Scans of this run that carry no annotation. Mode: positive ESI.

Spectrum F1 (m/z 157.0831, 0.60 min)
(74.9746 3%)
(88.0771 4%)
(97.0093 4%)
(97.0295 4%)
(97.0646 8%)
(98.0313 5%)
(111.0473 4%)
(114.9762 6%)
(115.9667 4%)
(116.9748 4%)
(125.0012 10%)
(133.9726 3%)
(136.9381 3%)
(142.9607 4%)
(154.0356 6%)
(157.0842 100%)

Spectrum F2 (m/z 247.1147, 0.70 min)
(78.9972 7%)
(86.0925 6%)
(112.0302 9%)
(124.0897 8%)
(149.0075 11%)
(154.0431 5%)
(166.0604 16%)
(176.0349 11%)
(182.9754 7%)
(201.0354 6%)
(205.0435 6%)
(215.0878 38%)
(216.0491 10%)
(216.9992 7%)
(226.1264 8%)
(237.0654 7%)
(247.1145 100%)

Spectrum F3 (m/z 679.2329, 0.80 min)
(163.0732 4%)
(337.1045 68%)
(365.0585 4%)
(365.1357 100%)
(366.1386 31%)
(367.1435 6%)

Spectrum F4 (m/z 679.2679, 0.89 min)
(337.1036 62%)
(338.1089 6%)
(365.1348 100%)
(366.1382 25%)
(367.1436 11%)
(543.0771 4%)

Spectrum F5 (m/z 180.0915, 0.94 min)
(96.9709 5%)
(97.0635 4%)
(98.9878 5%)
(107.0837 10%)
(118.0479 10%)
(127.0528 7%)
(133.0511 4%)
(139.9654 6%)
(143.1117 7%)
(144.0587 7%)
(151.0534 7%)
(157.0453 4%)
(161.8682 5%)
(170.0701 7%)
(171.0863 40%)
(173.0464 7%)
(180.0922 100%)

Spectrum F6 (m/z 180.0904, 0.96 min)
(96.9725 6%)
(118.0489 16%)
(125.0978 16%)
(143.1152 12%)
(144.0593 10%)
(154.9451 10%)
(155.0393 6%)
(161.0479 7%)
(162.0840 16%)
(165.0427 7%)
(171.0858 97%)
(172.0898 5%)
(174.9475 10%)
(180.0904 100%)

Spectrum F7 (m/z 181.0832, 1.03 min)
(97.9680 3%)
(99.0425 4%)
(105.0323 10%)
(123.0430 4%)
(124.0486 6%)
(135.0020 4%)
(137.0607 4%)
(141.9576 9%)
(146.0029 7%)
(146.0971 3%)
(150.0530 5%)
(157.0659 11%)
(159.9670 8%)
(170.0482 4%)
(181.0815 100%)

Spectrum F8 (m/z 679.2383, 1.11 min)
(293.3064 4%)
(337.1029 64%)
(338.1088 6%)
(365.1357 100%)
(366.1398 15%)
(367.1411 5%)

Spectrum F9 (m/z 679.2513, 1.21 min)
(337.1057 56%)
(338.1103 10%)
(365.0685 6%)
(365.1378 100%)
(366.1390 23%)

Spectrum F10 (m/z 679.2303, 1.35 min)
(337.1049 54%)
(338.1093 12%)
(365.1337 100%)
(366.1396 20%)

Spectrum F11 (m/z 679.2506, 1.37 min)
(337.1065 61%)
(338.1052 11%)
(339.1116 4%)
(365.1348 100%)
(366.1387 22%)
(389.9766 4%)
(510.9348 4%)

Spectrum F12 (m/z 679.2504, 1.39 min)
(337.1032 51%)
(338.1089 9%)
(365.1361 100%)
(366.1367 24%)
(367.1418 5%)

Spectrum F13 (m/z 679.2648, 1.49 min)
(337.1040 43%)
(338.1060 16%)
(365.1354 100%)
(366.1378 19%)

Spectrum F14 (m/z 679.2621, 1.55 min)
(337.1048 42%)
(338.1078 5%)
(365.1348 100%)
(366.1415 18%)

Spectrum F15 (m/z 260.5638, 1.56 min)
(109.0630 94%)
(113.0589 62%)
(130.9986 52%)
(134.0244 35%)
(139.0395 100%)
(195.9690 35%)
(199.1624 50%)
(202.9447 52%)
(204.0805 48%)
(215.0006 60%)
(215.8257 35%)
(220.0009 35%)
(221.0505 54%)
(235.0470 71%)
(236.9146 38%)
(238.0642 44%)
(251.0769 37%)
(255.1248 40%)
(258.9171 54%)

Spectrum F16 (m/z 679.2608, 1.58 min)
(196.9063 5%)
(337.1051 90%)
(338.1075 10%)
(365.0790 6%)
(365.1343 100%)
(366.1399 50%)

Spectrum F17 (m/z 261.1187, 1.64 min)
(105.0450 59%)
(128.9615 79%)
(149.1005 62%)
(170.0489 59%)
(187.0265 66%)
(187.1358 66%)
(214.9342 83%)
(233.0440 76%)
(234.9466 55%)
(243.0129 72%)
(259.1319 100%)

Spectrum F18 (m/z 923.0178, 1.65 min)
(139.0388 3%)
(175.9894 4%)
(185.0844 4%)
(229.9226 4%)
(232.9187 4%)
(245.9361 4%)
(247.9343 10%)
(248.9158 5%)
(260.9551 3%)
(299.9270 4%)
(319.9341 8%)
(321.9294 9%)
(341.9390 9%)
(433.9329 4%)
(451.9518 8%)
(453.9453 8%)
(545.9485 10%)
(565.9617 23%)
(566.9362 5%)
(657.9660 5%)
(676.0002 4%)
(677.8790 4%)
(677.9708 32%)
(678.9703 11%)
(789.9928 46%)
(790.9969 4%)
(920.4738 4%)
(923.0151 100%)

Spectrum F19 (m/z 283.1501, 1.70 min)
(79.0137 6%)
(105.0264 7%)
(110.0715 9%)
(135.0803 7%)
(141.1094 10%)
(166.1642 7%)
(200.1680 8%)
(207.0500 6%)
(213.0019 8%)
(215.0356 7%)
(238.9948 5%)
(251.1152 7%)
(258.8910 8%)
(259.8896 6%)
(260.9222 6%)
(262.1038 9%)
(262.9949 5%)
(263.1152 6%)
(265.2538 8%)
(266.1512 7%)
(267.0527 6%)
(268.0607 9%)
(270.0576 9%)
(283.1505 100%)

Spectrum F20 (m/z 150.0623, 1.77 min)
(84.9632 6%)
(104.0067 6%)
(105.0334 100%)
(106.0242 6%)
(106.0422 5%)
(116.9718 6%)
(127.0406 7%)
(138.0450 10%)
(141.0549 5%)
(150.0609 48%)

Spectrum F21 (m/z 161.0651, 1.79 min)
(93.0204 7%)
(97.9671 7%)
(105.0297 9%)
(118.9393 9%)
(126.0421 9%)
(131.9737 10%)
(136.9569 8%)
(138.0458 9%)
(139.0527 15%)
(139.1762 7%)
(140.0584 12%)
(143.0690 13%)
(144.0682 11%)
(145.0122 5%)
(148.0515 34%)
(161.0652 100%)

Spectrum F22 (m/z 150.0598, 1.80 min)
(77.0376 10%)
(84.9582 8%)
(97.0077 12%)
(105.0314 100%)
(106.0377 21%)
(122.0188 20%)
(124.0251 10%)
(124.9906 6%)
(126.9690 7%)
(131.9749 7%)
(150.0610 65%)

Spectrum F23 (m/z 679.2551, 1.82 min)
(337.1066 56%)
(338.1103 17%)
(365.1355 100%)
(366.1357 27%)
(367.1439 4%)

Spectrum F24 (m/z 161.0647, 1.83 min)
(76.0366 3%)
(84.9595 3%)
(95.0476 2%)
(97.9684 4%)
(105.0315 5%)
(114.9481 3%)
(115.9751 3%)
(117.9784 3%)
(122.0384 4%)
(138.9330 4%)
(143.0718 3%)
(145.0161 2%)
(148.0553 11%)
(151.9415 3%)
(161.0653 100%)

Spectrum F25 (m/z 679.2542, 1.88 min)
(143.0685 5%)
(337.1043 80%)
(338.1054 12%)
(339.1078 4%)
(365.1344 100%)
(366.1400 20%)
(367.1378 7%)

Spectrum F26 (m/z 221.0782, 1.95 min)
(95.0487 4%)
(105.0365 5%)
(136.1142 14%)
(149.0605 5%)
(153.0723 7%)
(163.0296 3%)
(188.9855 5%)
(206.0485 4%)
(210.0394 6%)
(216.9692 4%)
(218.0810 7%)
(219.0148 7%)
(219.1129 6%)
(221.0801 100%)

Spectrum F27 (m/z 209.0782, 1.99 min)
(105.0337 5%)
(107.0854 1%)
(133.0528 2%)
(134.0144 2%)
(149.0594 15%)
(151.0985 2%)
(160.9546 1%)
(165.1289 3%)
(166.1120 2%)
(176.2213 2%)
(177.0499 1%)
(180.0225 2%)
(184.9831 2%)
(193.0596 1%)
(197.0610 2%)
(204.9569 2%)
(209.0795 100%)

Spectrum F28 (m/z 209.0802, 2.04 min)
(105.0343 17%)
(125.8752 5%)
(139.0162 8%)
(139.0692 7%)
(149.0154 6%)
(149.0603 24%)
(152.1120 6%)
(153.0649 4%)
(154.0967 6%)
(163.0394 5%)
(165.0446 4%)
(167.0419 8%)
(178.0669 6%)
(184.9619 6%)
(192.1354 5%)
(194.0578 10%)
(195.0587 7%)
(203.0615 6%)
(209.0786 100%)

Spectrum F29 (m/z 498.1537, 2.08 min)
(115.0436 19%)
(124.9212 13%)
(133.0506 12%)
(153.0559 35%)
(154.0650 13%)
(173.0345 14%)
(182.0807 14%)
(185.0806 100%)
(191.0703 16%)
(202.0547 17%)
(207.0140 12%)
(207.0941 12%)
(209.0802 13%)
(209.1093 13%)
(227.0835 15%)
(242.0688 16%)
(251.0850 15%)
(251.1193 21%)
(267.1607 20%)
(277.0812 16%)
(281.0985 40%)
(289.9779 12%)
(311.1106 13%)
(312.6787 12%)
(337.1175 29%)
(471.1223 13%)
(487.3324 12%)
(498.1473 51%)

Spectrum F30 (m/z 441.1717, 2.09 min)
(139.0391 9%)
(153.0562 8%)
(180.0072 6%)
(183.1035 8%)
(186.0431 5%)
(189.0840 7%)
(213.0717 8%)
(217.0819 5%)
(231.0680 5%)
(233.0767 11%)
(241.1375 6%)
(270.0517 6%)
(275.0609 5%)
(279.1217 7%)
(285.0554 5%)
(298.1043 5%)
(301.1517 7%)
(304.1422 5%)
(306.1797 7%)
(307.8829 5%)
(326.2082 6%)
(337.1144 5%)
(345.0584 8%)
(347.0804 6%)
(353.0857 5%)
(399.0743 11%)
(414.1934 5%)
(441.1744 100%)

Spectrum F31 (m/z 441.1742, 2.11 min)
(87.0429 5%)
(109.0288 5%)
(143.1054 5%)
(173.0826 5%)
(180.9982 5%)
(189.1233 6%)
(197.1121 5%)
(221.0888 6%)
(229.0743 8%)
(233.0740 13%)
(235.1280 6%)
(249.1098 11%)
(259.0234 6%)
(261.1353 8%)
(264.1109 5%)
(267.0939 8%)
(268.0807 8%)
(285.1018 6%)
(297.0807 6%)
(310.0075 5%)
(315.1319 7%)
(316.8463 5%)
(334.0363 5%)
(334.0951 5%)
(365.0144 6%)
(420.4589 5%)
(438.6875 8%)
(441.1744 100%)

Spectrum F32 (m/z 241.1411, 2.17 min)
(81.0679 5%)
(97.0277 10%)
(111.0445 7%)
(133.9282 7%)
(147.0654 6%)
(151.1113 11%)
(163.0229 8%)
(163.0774 6%)
(165.0963 9%)
(177.1595 6%)
(182.0938 12%)
(182.9940 9%)
(184.9666 6%)
(197.9751 9%)
(200.9998 8%)
(205.1197 7%)
(207.1075 9%)
(212.1440 7%)
(215.0185 6%)
(219.0168 8%)
(225.0808 8%)
(229.9484 6%)
(230.0751 7%)
(234.9875 8%)
(237.9933 8%)
(241.1382 100%)

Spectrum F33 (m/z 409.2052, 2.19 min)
(116.9996 2%)
(131.9764 3%)
(140.1121 4%)
(157.0623 3%)
(163.0178 2%)
(167.0876 3%)
(173.0368 2%)
(175.1505 4%)
(193.0804 3%)
(200.0774 3%)
(200.9822 2%)
(223.0905 4%)
(225.1096 2%)
(246.1551 3%)
(305.0509 2%)
(306.8295 2%)
(311.0340 3%)
(328.1071 2%)
(353.1233 6%)
(364.1391 3%)
(388.1321 3%)
(390.0800 3%)
(391.1927 39%)
(392.2121 2%)
(393.1957 3%)
(407.1386 2%)
(407.1940 11%)
(409.2022 100%)

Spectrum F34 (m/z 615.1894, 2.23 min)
(301.0702 13%)
(337.1042 100%)
(338.1063 18%)

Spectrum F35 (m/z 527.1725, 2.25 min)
(85.0288 4%)
(191.0641 8%)
(220.0738 4%)
(230.0896 6%)
(241.1050 5%)
(247.0475 4%)
(251.0596 5%)
(251.1327 10%)
(261.0332 4%)
(267.1553 6%)
(280.0747 4%)
(283.1169 6%)
(283.1517 14%)
(285.0774 6%)
(289.1465 4%)
(326.8896 5%)
(329.0844 16%)
(337.1016 14%)
(338.1021 12%)
(366.1469 5%)
(397.1197 4%)
(401.0499 6%)
(440.1443 5%)
(465.1799 10%)
(467.1465 7%)
(468.1502 4%)
(468.2410 4%)
(527.1729 100%)

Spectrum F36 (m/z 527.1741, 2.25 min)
(149.0600 4%)
(206.0441 4%)
(220.0715 4%)
(220.1146 4%)
(223.0901 4%)
(236.9730 4%)
(251.1192 10%)
(252.1367 4%)
(267.0797 4%)
(267.1597 4%)
(283.1166 7%)
(283.1519 5%)
(285.0634 5%)
(307.1241 4%)
(329.0862 7%)
(337.1070 18%)
(338.1072 10%)
(339.1311 10%)
(344.8846 4%)
(377.0815 5%)
(402.1468 4%)
(427.1251 4%)
(428.0717 5%)
(435.1005 4%)
(467.1689 4%)
(498.2539 4%)
(525.2870 4%)
(527.1698 100%)

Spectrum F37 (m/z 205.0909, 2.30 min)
(84.9607 6%)
(105.0322 5%)
(117.0411 7%)
(131.0031 8%)
(131.9722 5%)
(145.0156 6%)
(149.0895 10%)
(156.1053 5%)
(158.9640 6%)
(161.0646 41%)
(163.0300 7%)
(168.0733 4%)
(177.0533 4%)
(179.0022 5%)
(181.0374 4%)
(183.0804 22%)
(187.0948 8%)
(189.0407 9%)
(205.0918 100%)

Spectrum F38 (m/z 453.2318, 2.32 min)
(111.1184 4%)
(118.0650 3%)
(205.0299 5%)
(210.0858 5%)
(211.1010 6%)
(213.1153 5%)
(234.9095 3%)
(244.0114 3%)
(246.9932 4%)
(248.1003 3%)
(255.1159 5%)
(276.1373 4%)
(278.8593 4%)
(281.1369 4%)
(293.0988 4%)
(293.9857 4%)
(331.1218 4%)
(347.1025 5%)
(348.1204 3%)
(357.8939 5%)
(368.1109 4%)
(381.1166 4%)
(400.9720 3%)
(409.1698 4%)
(434.9019 4%)
(435.2177 35%)
(436.2088 10%)
(453.2310 100%)

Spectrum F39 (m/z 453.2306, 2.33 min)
(105.0329 5%)
(120.0568 4%)
(131.0469 4%)
(140.0722 4%)
(155.0829 4%)
(167.0686 6%)
(227.0476 4%)
(231.1097 4%)
(237.0065 4%)
(244.0922 4%)
(246.2813 4%)
(264.8893 4%)
(271.0484 4%)
(272.9884 4%)
(273.2782 4%)
(286.1482 5%)
(298.1341 4%)
(321.0993 5%)
(342.2424 4%)
(384.1407 5%)
(402.2001 4%)
(403.1214 4%)
(415.0926 5%)
(426.5229 5%)
(435.1865 8%)
(435.2198 19%)
(436.2338 6%)
(453.2319 100%)

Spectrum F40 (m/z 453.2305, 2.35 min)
(98.0592 4%)
(116.0719 4%)
(140.0650 6%)
(149.0555 4%)
(167.1171 4%)
(189.1009 4%)
(193.9908 5%)
(209.0815 6%)
(217.0594 4%)
(231.0705 4%)
(233.0863 4%)
(246.0454 4%)
(264.1010 4%)
(265.1118 4%)
(275.0913 4%)
(276.0199 5%)
(281.0943 4%)
(283.0406 4%)
(295.0556 4%)
(298.1715 5%)
(313.0522 4%)
(337.1028 8%)
(355.0621 4%)
(387.1823 6%)
(435.1634 4%)
(435.2234 17%)
(451.2121 30%)
(453.2289 100%)

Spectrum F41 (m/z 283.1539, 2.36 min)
(99.0458 4%)
(101.0696 5%)
(107.0824 3%)
(109.0987 3%)
(118.0921 3%)
(121.0669 3%)
(121.1030 3%)
(151.0719 4%)
(167.0334 5%)
(178.9957 3%)
(185.0155 3%)
(185.1259 4%)
(187.0036 3%)
(187.0592 3%)
(196.0643 4%)
(225.1147 4%)
(238.1032 3%)
(244.0649 3%)
(248.1359 6%)
(251.0909 9%)
(256.0660 4%)
(265.1440 15%)
(266.1425 4%)
(267.1800 4%)
(268.9760 3%)
(270.0806 4%)
(279.0820 4%)
(283.1513 100%)

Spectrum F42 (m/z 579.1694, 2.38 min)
(177.0048 9%)
(181.0422 11%)
(189.9965 13%)
(204.0927 12%)
(223.0633 14%)
(227.0599 11%)
(261.1285 11%)
(265.1075 18%)
(265.1414 28%)
(267.1560 35%)
(285.1056 9%)
(291.0865 16%)
(294.0585 10%)
(316.9150 10%)
(319.1290 9%)
(319.2244 12%)
(323.1411 14%)
(337.1018 92%)
(356.1307 13%)
(358.0745 11%)
(365.1350 43%)
(366.1395 19%)
(367.1127 11%)
(391.0570 10%)
(420.9715 10%)
(498.6031 9%)
(523.5403 9%)
(579.1654 100%)

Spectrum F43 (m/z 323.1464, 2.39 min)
(105.0348 22%)
(124.0754 8%)
(133.0999 7%)
(136.0729 8%)
(148.0893 9%)
(153.9906 8%)
(170.0101 8%)
(173.0582 7%)
(177.0515 7%)
(183.9751 7%)
(187.0684 8%)
(194.0884 13%)
(215.0253 7%)
(230.9411 10%)
(241.0833 7%)
(246.0437 10%)
(249.1115 9%)
(263.1244 7%)
(276.0181 8%)
(276.0898 12%)
(279.1007 10%)
(289.0562 9%)
(295.1104 8%)
(305.0690 8%)
(306.1319 7%)
(321.0962 9%)
(321.1334 17%)
(323.1445 100%)

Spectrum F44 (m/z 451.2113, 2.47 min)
(122.9310 3%)
(147.0231 4%)
(167.0723 7%)
(215.0561 3%)
(218.0706 3%)
(233.0841 4%)
(235.1369 3%)
(239.1259 11%)
(249.0763 4%)
(251.1030 4%)
(262.0974 4%)
(267.1537 5%)
(281.1369 4%)
(292.1895 3%)
(301.1010 4%)
(333.0792 4%)
(335.0715 3%)
(347.1545 3%)
(348.1436 3%)
(367.1679 3%)
(389.1397 4%)
(393.2115 6%)
(405.1168 3%)
(407.1501 3%)
(413.2179 3%)
(420.1682 3%)
(439.6682 4%)
(451.2125 100%)

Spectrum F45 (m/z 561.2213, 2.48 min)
(195.0325 8%)
(213.0429 22%)
(231.0524 43%)
(232.0577 4%)
(249.0639 30%)
(250.0674 8%)
(387.1322 100%)
(388.1366 22%)
(405.1432 4%)

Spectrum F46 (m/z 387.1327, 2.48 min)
(151.0412 5%)
(157.0161 7%)
(195.0339 14%)
(199.1320 4%)
(209.1561 5%)
(211.0985 5%)
(213.0437 34%)
(214.0488 4%)
(231.0543 100%)
(232.0558 7%)
(249.0652 57%)
(250.0653 5%)
(385.1380 6%)
(385.1673 4%)
(385.2189 8%)
(387.1319 98%)

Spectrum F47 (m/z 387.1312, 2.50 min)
(132.0784 12%)
(133.0902 9%)
(143.0651 10%)
(143.1098 9%)
(173.0734 10%)
(177.0639 9%)
(177.1400 9%)
(179.0031 11%)
(187.1115 11%)
(196.0897 10%)
(206.0006 10%)
(211.0932 9%)
(213.0484 44%)
(231.0563 51%)
(232.0593 9%)
(249.0210 10%)
(249.0615 88%)
(250.0680 13%)
(267.0485 9%)
(298.0974 11%)
(305.1191 10%)
(307.0605 13%)
(324.0976 9%)
(333.1688 11%)
(371.1040 11%)
(381.1077 11%)
(385.2164 29%)
(387.1355 100%)

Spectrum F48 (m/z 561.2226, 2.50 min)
(85.0641 8%)
(105.0313 9%)
(167.0707 7%)
(177.0561 8%)
(195.0306 7%)
(213.0465 31%)
(217.0857 8%)
(231.0554 49%)
(239.0618 9%)
(249.0701 36%)
(255.9813 8%)
(283.1522 14%)
(295.0576 8%)
(305.0920 8%)
(309.0703 9%)
(311.1496 8%)
(337.1025 62%)
(343.1345 7%)
(362.8020 7%)
(365.1404 12%)
(385.1617 10%)
(387.1319 100%)
(388.1316 17%)
(389.1358 12%)
(400.1599 7%)
(408.9919 8%)
(527.1611 12%)
(559.2687 11%)

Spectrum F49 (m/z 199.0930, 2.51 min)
(81.0694 10%)
(85.0675 16%)
(99.0805 9%)
(105.0329 7%)
(117.9830 6%)
(121.1018 8%)
(122.0509 12%)
(123.0812 7%)
(124.9667 10%)
(125.0900 13%)
(139.0746 6%)
(141.0931 8%)
(153.0858 9%)
(157.0193 7%)
(158.9639 8%)
(165.0396 12%)
(167.1026 11%)
(176.0522 10%)
(177.0820 6%)
(181.0835 8%)
(187.0849 10%)
(188.0693 10%)
(188.1054 16%)
(194.0749 7%)
(199.0938 100%)

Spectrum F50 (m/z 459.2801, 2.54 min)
(89.0599 85%)
(105.0319 6%)
(107.0691 4%)
(133.0852 93%)
(134.0887 6%)
(175.0969 8%)
(177.0721 5%)
(177.1135 65%)
(178.1135 8%)
(217.0718 4%)
(221.1382 33%)
(233.0737 4%)
(235.0828 4%)
(239.1470 9%)
(265.1560 5%)
(283.1756 7%)
(299.0735 4%)
(327.1997 9%)
(415.1841 4%)
(415.2508 10%)
(459.2823 100%)

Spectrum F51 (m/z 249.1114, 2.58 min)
(107.0396 3%)
(126.0487 3%)
(128.0633 9%)
(131.0827 3%)
(143.0921 4%)
(145.0495 5%)
(145.0674 3%)
(146.0642 3%)
(152.0685 6%)
(159.0833 8%)
(160.0512 3%)
(161.0613 6%)
(163.0715 4%)
(171.0831 6%)
(175.0769 3%)
(187.0742 6%)
(195.0989 8%)
(197.0106 6%)
(198.0705 4%)
(202.9916 3%)
(203.0739 3%)
(204.0773 9%)
(213.1043 8%)
(231.1001 6%)
(233.0343 6%)
(236.1117 4%)
(240.1154 4%)
(249.1134 100%)

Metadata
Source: Homo sapiens
Acquired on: maXis
Study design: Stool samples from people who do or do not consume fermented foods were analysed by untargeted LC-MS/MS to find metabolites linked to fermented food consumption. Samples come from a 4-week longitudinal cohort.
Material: feces
Title: Danone fermentation study
Accession: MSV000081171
